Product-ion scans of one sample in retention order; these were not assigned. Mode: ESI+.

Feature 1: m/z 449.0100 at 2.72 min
90.977 2
164.920 11
306.851 7
353.026 3
403.007 100
404.010 13

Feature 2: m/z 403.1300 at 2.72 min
70.066 2
164.920 60
200.053 5
244.079 4
278.966 2
284.869 4
299.121 3
301.136 5
306.851 9
313.137 3
345.126 43
346.129 7
359.141 4
403.131 100

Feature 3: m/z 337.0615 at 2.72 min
132.003 47
138.052 23
146.019 18
175.045 21
178.008 18
203.076 46
204.024 100
217.055 17
221.086 18
233.051 20
247.066 11
261.045 13
279.056 67
337.061 83

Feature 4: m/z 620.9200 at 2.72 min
90.977 2
164.920 11
199.991 4
306.851 5
315.079 19
337.067 4
359.043 3
381.025 100
382.028 11
403.007 8
500.974 12
522.956 2

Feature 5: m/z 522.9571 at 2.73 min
90.977 12
142.938 6
164.920 100
232.907 6
284.869 6
306.851 23
315.080 4
341.921 3
345.127 5
403.007 58
403.131 23
404.010 8
404.134 4
425.113 4

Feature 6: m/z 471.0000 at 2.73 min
62.982 2
90.977 2
164.920 11
306.852 3
353.026 6
375.008 6
403.007 100
404.010 12

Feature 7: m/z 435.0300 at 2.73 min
164.920 18
182.042 4
232.908 17
315.079 100
316.082 14
337.061 6

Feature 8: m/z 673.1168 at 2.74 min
164.920 7
182.042 5
199.991 8
204.024 10
247.066 5
279.056 6
315.079 80
316.082 7
337.062 100
338.065 11
359.043 10
381.025 60
382.027 7
403.007 16

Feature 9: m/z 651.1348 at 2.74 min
164.920 6
182.042 4
199.991 4
204.024 2
257.074 3
269.048 12
287.059 8
301.038 3
306.851 2
315.079 100
316.083 11
337.061 3
359.043 66
360.047 8

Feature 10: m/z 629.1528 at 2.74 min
164.920 4
203.076 4
204.024 10
221.087 3
233.050 2
247.066 4
279.056 5
315.079 14
337.061 100
338.064 12

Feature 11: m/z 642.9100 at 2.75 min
90.977 6
164.920 70
232.908 5
306.851 18
315.079 17
337.066 5
341.922 14
353.025 4
359.043 5
381.025 6
403.007 100
403.123 6
404.009 13
522.955 12

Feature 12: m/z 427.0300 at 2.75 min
164.920 37
199.990 38
222.879 6
232.908 5
255.032 13
306.851 15
309.040 4
323.019 12
337.035 16
353.031 6
361.019 4
381.025 100
382.028 13
425.114 9

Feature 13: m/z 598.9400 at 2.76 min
164.920 13
199.990 6
269.048 9
287.059 8
301.038 3
306.851 4
315.080 27
316.084 3
337.065 4
359.043 100
360.046 13
381.025 36
382.028 4
403.007 10

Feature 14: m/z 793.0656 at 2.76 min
164.920 9
182.042 4
199.990 6
257.074 3
315.079 77
316.082 7
337.062 43
338.064 5
359.043 35
360.046 4
381.025 100
382.028 11
403.007 14
500.972 6

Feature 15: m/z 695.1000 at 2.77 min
164.920 5
269.048 5
287.059 6
315.080 77
316.083 6
337.061 47
338.065 5
359.043 100
360.046 11
381.025 8
403.007 36
544.939 5
664.887 7
695.096 10

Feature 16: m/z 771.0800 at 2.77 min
269.048 2
287.058 2
315.079 69
316.083 7
337.061 24
338.065 3
359.043 100
360.046 12
381.025 17
478.992 6
522.956 3
642.905 4
717.078 5
739.061 5

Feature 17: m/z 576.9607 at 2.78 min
164.920 20
203.076 9
204.024 22
269.048 10
279.056 11
287.058 8
315.080 65
316.082 8
337.061 100
338.064 13
359.043 100
360.047 14
381.025 11
403.007 16

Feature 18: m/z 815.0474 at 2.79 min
164.921 10
182.042 8
269.048 6
287.059 7
315.080 100
316.084 9
337.062 43
338.065 7
359.043 97
360.045 9
381.025 23
403.007 47
403.128 6
404.009 5

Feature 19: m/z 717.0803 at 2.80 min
164.921 12
199.991 17
203.077 14
204.024 8
269.049 12
306.853 13
315.080 97
316.083 9
337.066 18
359.043 72
381.025 100
403.007 40
425.113 12
500.976 7

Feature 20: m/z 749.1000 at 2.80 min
164.920 2
182.042 3
204.024 3
257.073 3
287.059 2
315.079 100
316.082 11
337.061 84
338.065 11
359.043 35
360.047 4

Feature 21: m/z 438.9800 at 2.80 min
62.982 3
122.081 4
164.920 6
199.990 9
255.033 4
315.079 19
316.082 5
317.085 9
337.034 3
339.037 4
381.023 18
382.025 3
403.007 100
404.010 11

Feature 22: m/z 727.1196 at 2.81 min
182.042 5
204.024 4
247.067 2
257.074 3
315.079 100
316.083 12
337.061 71
338.065 9

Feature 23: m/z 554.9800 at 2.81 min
164.920 2
182.042 7
257.074 4
315.079 100
316.083 12
337.061 14
359.039 3
361.019 2
403.007 16

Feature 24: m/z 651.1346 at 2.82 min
164.920 3
182.042 3
199.990 2
269.048 8
287.058 5
315.080 100
316.082 11
337.062 5
359.043 43
360.047 7
361.019 3

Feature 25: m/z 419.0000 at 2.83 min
199.990 87
204.024 8
255.032 34
269.048 18
301.034 13
309.040 9
323.019 27
327.013 15
337.035 26
353.030 12
359.043 19
361.019 17
381.025 100
382.029 21

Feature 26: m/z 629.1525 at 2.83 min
203.077 3
204.024 11
221.087 3
233.050 2
247.066 6
279.056 6
315.079 28
337.061 100
338.064 14
339.066 3

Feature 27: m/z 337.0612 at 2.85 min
73.048 23
132.003 53
138.052 26
164.921 39
175.045 29
178.008 20
203.077 50
204.024 100
233.050 30
253.038 24
279.056 74
281.032 39
285.009 24
337.061 79

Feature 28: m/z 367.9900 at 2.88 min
158.959 14
181.951 7
196.974 7
196.998 15
198.954 13
212.969 8
222.954 11
238.000 11
239.009 24
251.980 8
264.988 100
265.991 12
282.998 14
324.001 13

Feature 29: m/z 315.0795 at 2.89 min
72.081 3
137.105 1
138.052 3
154.011 3
156.026 1
160.060 1
182.042 27
183.046 2
231.054 4
239.064 4
257.074 14
258.078 2
289.061 12
315.079 100

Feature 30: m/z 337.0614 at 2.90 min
132.003 46
138.052 24
146.019 16
175.045 21
178.008 17
203.076 42
204.024 100
217.055 17
221.087 15
233.051 21
247.066 13
279.056 62
281.032 12
337.061 83

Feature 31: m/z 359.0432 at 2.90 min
62.983 8
73.047 14
91.058 34
132.003 12
138.053 7
199.991 30
204.024 32
255.033 18
257.048 13
269.048 100
270.051 10
287.058 15
301.038 29
359.044 39

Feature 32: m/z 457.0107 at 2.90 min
132.003 4
138.052 4
178.009 3
203.077 8
204.024 21
217.056 4
221.087 5
233.051 3
247.066 6
279.056 10
337.061 100
338.064 12
359.043 8
361.019 8

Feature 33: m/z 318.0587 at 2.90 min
182.042 13
183.046 15
184.047 5
185.092 4
231.055 33
243.055 11
258.077 8
259.078 2
271.049 2
289.061 93
290.063 12
299.045 6
316.082 100
318.059 13

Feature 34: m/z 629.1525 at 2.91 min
132.065 4
160.060 18
203.076 4
204.024 9
217.056 2
221.087 2
233.051 2
247.067 4
279.056 4
315.079 17
337.061 100
338.064 13

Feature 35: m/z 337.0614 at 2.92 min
132.003 54
138.053 21
146.019 19
175.045 25
178.009 18
197.076 16
203.077 46
204.024 100
215.087 19
221.087 17
233.051 22
267.045 16
279.056 64
337.061 86

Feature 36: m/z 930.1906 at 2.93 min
132.065 16
160.060 100
161.064 6
247.092 4
293.097 35
294.100 4

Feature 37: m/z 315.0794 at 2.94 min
72.081 2
138.053 2
154.011 3
160.060 2
182.042 31
183.046 5
185.092 4
211.069 1
231.055 2
239.064 4
257.074 16
258.077 4
289.060 5
315.079 100

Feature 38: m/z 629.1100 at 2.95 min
132.066 18
160.060 85
161.064 6
204.024 4
247.066 2
247.093 3
293.098 19
294.100 2
315.079 17
316.082 2
337.061 100
338.064 12

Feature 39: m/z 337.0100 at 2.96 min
132.003 31
138.053 22
141.998 30
175.045 18
195.024 23
197.076 34
203.077 44
204.024 100
215.087 48
221.087 20
233.050 20
247.066 20
267.045 69
279.056 56

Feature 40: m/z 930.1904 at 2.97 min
132.066 18
160.060 100
161.064 7
247.092 4
293.097 35
294.101 6
315.079 4
324.001 2

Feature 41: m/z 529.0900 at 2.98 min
132.987 7
142.938 9
203.077 8
204.024 20
215.016 11
221.087 4
233.050 5
236.998 14
247.066 7
267.045 13
279.056 10
311.035 7
337.061 100
338.065 12

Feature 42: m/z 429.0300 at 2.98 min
62.982 4
103.013 12
131.008 5
132.987 100
133.990 4
147.003 13
156.987 4
174.998 3
176.977 5
190.992 3
218.987 4
236.998 64
238.001 5

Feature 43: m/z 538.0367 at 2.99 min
70.066 12
112.100 100
114.935 14
130.966 9
132.946 13
172.029 13
174.009 16
186.045 12
217.027 10
229.998 15
243.006 18
261.016 13
302.019 58
303.023 8

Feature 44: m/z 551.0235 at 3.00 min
132.987 7
164.920 28
166.915 3
215.016 100
216.019 7
236.998 16
238.001 2
239.064 3
359.042 5

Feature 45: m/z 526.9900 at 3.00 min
132.987 24
142.938 49
147.003 3
176.977 2
215.016 70
216.019 5
236.998 100
238.001 7
267.045 4
311.035 3
317.056 7
337.061 10

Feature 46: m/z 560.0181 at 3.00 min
158.959 11
212.969 7
222.954 10
236.969 12
238.000 11
239.008 11
251.980 18
264.988 100
265.991 10
280.011 14
281.991 11
282.998 15
324.001 50
325.003 9

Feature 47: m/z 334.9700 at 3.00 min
103.013 7
131.008 4
132.987 86
142.939 98
147.003 12
173.092 6
174.997 4
176.977 5
215.016 100
216.020 7
218.987 4
236.998 89
238.002 7
317.055 7

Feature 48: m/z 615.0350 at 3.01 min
84.960 21
98.976 14
116.986 17
134.997 18
143.002 42
161.012 88
162.991 9
177.007 12
179.023 14
186.991 38
205.002 100
223.012 82
248.991 67
267.002 53

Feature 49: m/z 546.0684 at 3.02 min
129.018 30
147.029 54
157.013 21
175.024 20
195.025 12
215.087 17
267.045 90
268.047 14
285.055 16
293.025 25
311.035 100
312.037 18
337.015 13
355.025 29

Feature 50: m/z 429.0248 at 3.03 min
62.982 4
103.013 13
131.008 5
132.987 100
133.991 5
147.003 12
156.987 4
174.997 3
176.977 5
190.993 4
218.988 4
236.998 62
238.001 6

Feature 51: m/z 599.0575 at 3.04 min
145.034 28
185.066 58
187.045 22
189.024 29
195.050 63
201.061 17
213.061 100
214.063 22
215.016 33
215.039 19
229.055 23
239.040 60
257.050 47
283.029 21

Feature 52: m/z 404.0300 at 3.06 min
129.018 22
144.007 14
147.029 11
153.013 12
156.997 12
157.013 11
166.002 12
167.010 8
176.015 12
179.999 50
189.005 100
191.002 22
212.008 25
214.032 8

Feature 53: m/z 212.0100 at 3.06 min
68.998 3
111.008 4
129.018 100
130.022 13
139.003 35
140.005 4
147.029 34
148.032 4
157.013 41
158.017 6
175.024 26
176.027 4

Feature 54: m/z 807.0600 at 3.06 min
84.960 12
116.986 11
134.997 19
143.002 22
161.012 65
177.007 11
179.023 12
186.991 29
205.002 100
223.012 89
229.038 15
248.991 98
267.002 100
404.997 21

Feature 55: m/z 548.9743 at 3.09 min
132.987 17
164.920 100
215.016 10
236.998 53
238.001 4
339.038 2

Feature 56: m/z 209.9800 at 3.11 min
111.008 2
129.018 100
130.022 6
139.002 32
140.006 2
147.029 38
148.032 3
157.013 43
158.016 3
175.024 31
176.027 2
193.034 2

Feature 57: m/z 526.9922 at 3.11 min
103.014 3
132.987 46
142.938 67
144.934 3
147.003 7
176.977 4
190.992 2
215.016 72
216.019 6
218.987 2
236.998 100
238.001 8
317.055 4
337.061 10

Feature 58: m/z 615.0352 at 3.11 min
84.960 20
98.976 17
116.986 16
124.991 14
134.997 10
143.001 56
161.012 84
177.007 12
179.023 12
186.991 39
205.002 100
223.012 77
248.991 58
267.002 46

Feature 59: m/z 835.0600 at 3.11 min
132.987 5
142.939 4
154.969 100
155.972 3
198.959 9
215.016 10
236.998 28
242.972 3
258.980 94
259.983 7
260.984 3
306.851 3

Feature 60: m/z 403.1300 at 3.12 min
129.018 19
144.007 15
147.029 11
153.012 12
156.997 10
157.013 11
166.002 12
176.015 10
179.999 49
189.005 100
191.002 18
212.008 23
345.126 43
403.131 96

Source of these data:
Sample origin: Theonella swinhoei
Acquired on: Q Exactive
Preparation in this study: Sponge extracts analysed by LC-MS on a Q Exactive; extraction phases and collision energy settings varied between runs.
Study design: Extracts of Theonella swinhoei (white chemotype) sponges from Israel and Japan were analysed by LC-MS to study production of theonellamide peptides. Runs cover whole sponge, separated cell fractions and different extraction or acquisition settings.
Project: Theonella swinhoei (white chemotype)
